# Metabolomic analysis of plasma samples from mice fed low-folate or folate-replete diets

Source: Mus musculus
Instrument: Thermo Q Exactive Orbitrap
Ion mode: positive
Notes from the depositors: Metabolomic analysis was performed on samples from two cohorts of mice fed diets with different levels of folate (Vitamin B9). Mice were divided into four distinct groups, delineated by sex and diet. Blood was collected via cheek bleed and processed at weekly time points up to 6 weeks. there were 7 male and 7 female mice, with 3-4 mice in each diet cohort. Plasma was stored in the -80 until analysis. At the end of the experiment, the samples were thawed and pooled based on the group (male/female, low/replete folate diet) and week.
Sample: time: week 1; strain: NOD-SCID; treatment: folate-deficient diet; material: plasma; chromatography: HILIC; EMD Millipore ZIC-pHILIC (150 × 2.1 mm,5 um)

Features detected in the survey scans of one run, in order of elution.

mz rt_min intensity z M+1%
150.027 16.31 1.5e5 - -
311.945 16.35 1.2e5 - -
396.915 16.37 1.3e5 - -
375.937 16.37 1.0e5 - -
744.632 16.37 9.3e4 - -
400.244 16.39 1.6e5 - -
212.109 16.39 1.1e5 - -
212.179 16.39 9.1e4 - -
217.107 16.39 8.2e4 - -
142.086 16.41 7.2e4 - -
744.679 16.43 1.4e5 - -
276.196 16.46 3.1e5 - -
382.876 16.46 1.2e5 - -
212.016 16.50 8.1e4 - -
322.910 16.50 8.0e4 - -
199.169 16.52 7.4e4 - -
219.174 16.58 8.7e4 - -
233.968 16.60 9.2e4 - -
212.085 16.62 2.7e5 - -
290.269 16.62 1.3e5 - -
352.909 16.62 7.4e4 - -
744.583 16.64 8.5e4 - -
173.137 16.64 8.3e4 - -
141.051 16.64 8.1e4 - -
190.050 16.66 8.0e4 - -
304.899 16.72 1.1e5 - -
212.081 16.74 1.0e5 - -
352.921 16.76 9.7e4 - -
110.071 16.76 7.6e4 - -
744.535 16.78 8.7e4 - -
198.001 16.84 9.3e4 - -
149.060 16.86 9.3e4 - -
212.016 16.86 9.2e4 - -
400.887 16.86 9.1e4 - -
218.936 16.86 7.4e4 - -
186.124 16.88 1.1e5 - -
146.980 16.98 7.1e5 - -
156.077 16.98 4.0e5 - -
194.085 17.00 2.7e5 - -
168.138 17.00 1.8e5 - -
313.176 17.02 1.2e5 - -
214.099 17.04 2.7e5 - -
212.104 17.04 2.4e5 - -
233.915 17.06 1.6e5 - -
136.062 17.08 7.4e4 - -
274.944 17.12 8.7e4 - -
125.107 17.12 7.6e4 - -
168.069 17.14 2.7e5 - -
235.913 17.21 1.4e5 - -
257.149 17.21 1.2e5 - -
213.094 17.23 1.7e5 - -
226.180 17.23 7.5e4 - -
89.060 17.25 8.0e5 - -
126.103 17.25 2.1e5 - -
351.937 17.25 1.4e5 - -
189.113 17.27 1.2e5 - -
128.071 17.27 1.1e5 - -
212.178 17.29 1.1e5 - -
297.960 17.29 7.5e4 - -
143.040 17.31 1.8e5 - -
192.131 17.31 8.1e4 - -
109.101 17.33 1.4e5 - -
193.095 17.35 1.9e5 - -
212.013 17.35 1.1e5 - -
228.196 17.37 2.7e5 - -
251.054 17.37 1.4e5 - -
212.015 17.37 1.0e5 - -
121.966 17.39 1.6e5 - -
212.081 17.39 1.0e5 - -
212.106 17.41 2.7e5 - -
155.107 17.41 2.4e5 - -
162.929 17.41 1.1e5 - -
241.155 17.47 1.1e5 - -
438.841 17.47 7.7e4 - -
252.049 17.49 1.8e5 - -
239.139 17.51 4.1e5 - -
212.087 17.51 2.3e5 - -
452.881 17.51 1.1e5 - -
212.175 17.51 9.4e4 - -
95.060 17.53 8.5e5 1 5
172.133 17.53 6.9e5 - -
173.117 17.53 1.1e5 - -
113.071 17.53 9.5e4 - -
244.933 17.53 8.9e4 - -
208.191 17.53 7.9e4 - -
445.164 17.55 2.1e5 - -
374.903 17.57 2.0e5 - -
296.926 17.59 1.1e5 - -
154.044 17.59 9.7e4 - -
202.922 17.61 2.0e5 - -
145.986 17.61 9.0e4 - -
186.944 17.63 1.7e5 - -
164.930 17.63 1.6e5 - -
266.915 17.63 8.6e4 - -
236.073 17.65 2.8e5 - -
226.937 17.65 1.3e5 - -
290.884 17.65 1.3e5 - -
226.904 17.65 1.3e5 - -
268.893 17.65 1.2e5 - -
186.912 17.65 1.2e5 - -
308.886 17.65 1.1e5 - -
202.934 17.65 8.8e4 - -
125.071 17.67 6.1e5 - -
356.855 17.67 9.8e4 - -
374.857 17.67 8.9e4 - -
405.199 17.69 3.6e5 - -
250.178 17.71 1.2e5 - -
199.181 17.71 9.5e4 - -
228.007 17.73 9.7e4 - -
172.153 17.73 8.7e4 - -
171.138 17.73 8.2e4 - -
74.096 17.79 9.7e4 - -
296.051 17.81 3.9e5 - -
131.107 17.81 2.5e5 - -
253.059 17.83 1.5e5 - -
100.076 17.83 1.5e5 - -
941.717 17.85 1.5e5 - -
886.765 17.87 4.8e5 - -
140.972 17.87 1.7e5 - -
888.739 17.89 2.4e5 - -
420.319 17.89 2.3e5 - -
362.023 17.89 1.7e5 - -
711.755 17.91 8.3e5 - -
623.828 17.91 7.8e5 - -
128.945 17.91 6.3e5 - -
128.936 17.91 3.1e5 - -
519.823 17.91 2.7e5 - -
778.828 17.91 2.6e5 - -
593.832 17.91 2.5e5 - -
739.316 17.91 2.5e5 - -
292.921 17.91 2.3e5 - -
582.840 17.91 1.7e5 - -
235.128 17.91 1.6e5 - -
539.847 17.93 8.7e5 - -
643.838 17.93 5.8e5 - -
685.828 17.93 5.5e5 - -
875.774 17.93 5.3e5 - -
769.809 17.93 4.7e5 - -
559.855 17.93 4.6e5 - -
464.858 17.93 4.4e5 - -
128.969 17.93 4.4e5 - -
674.836 17.93 3.4e5 - -
235.014 17.93 3.2e5 - -
822.741 17.93 3.0e5 - -
762.764 17.93 2.8e5 - -
504.849 17.93 2.5e5 - -
712.257 17.93 2.4e5 - -
624.330 17.93 2.3e5 - -
317.997 17.93 1.8e5 - -
72.758 17.93 1.3e5 - -
73.195 17.93 1.3e5 - -
884.793 17.95 8.1e5 - -
954.682 17.95 6.5e5 - -
656.802 17.95 6.2e5 - -
870.701 17.95 6.0e5 - -
601.847 17.95 5.4e5 - -
729.792 17.95 4.4e5 - -
425.867 17.95 4.4e5 - -
817.719 17.95 3.8e5 - -
932.703 17.95 3.6e5 - -
848.718 17.95 3.6e5 - -
866.726 17.95 3.5e5 - -
837.720 17.95 3.4e5 - -
447.348 17.95 3.2e5 - -
853.791 17.95 3.2e5 - -
248.931 17.95 3.1e5 - -
542.321 17.95 3.0e5 - -
320.904 17.95 2.9e5 - -
610.864 17.95 2.9e5 - -
824.764 17.95 2.6e5 - -
73.196 17.95 2.3e5 - -
360.878 17.95 2.2e5 - -
329.005 17.95 2.2e5 - -
976.666 17.95 2.0e5 - -
908.745 17.95 2.0e5 - -
800.810 17.96 9.6e5 - -
678.767 17.96 9.5e5 - -
844.773 17.96 9.4e5 - -
603.820 17.96 8.8e5 - -
561.828 17.96 8.8e5 - -
826.738 17.96 8.3e5 - -
718.801 17.96 8.3e5 - -
665.819 17.96 8.0e5 - -
625.787 17.96 7.9e5 - -
477.846 17.96 7.3e5 - -
780.801 17.96 7.0e5 - -
707.810 17.96 6.5e5 - -
802.783 17.96 6.1e5 - -
771.782 17.96 5.8e5 - -
950.737 17.96 5.8e5 - -
179.065 17.96 5.5e5 - -
731.751 17.96 5.3e5 - -
864.783 17.96 5.3e5 - -
784.734 17.96 5.1e5 - -
791.791 17.96 4.9e5 - -
811.801 17.96 4.3e5 - -
740.782 17.96 4.1e5 - -
917.765 17.96 3.9e5 - -
84.963 17.96 3.5e5 - -
866.757 17.96 3.3e5 - -
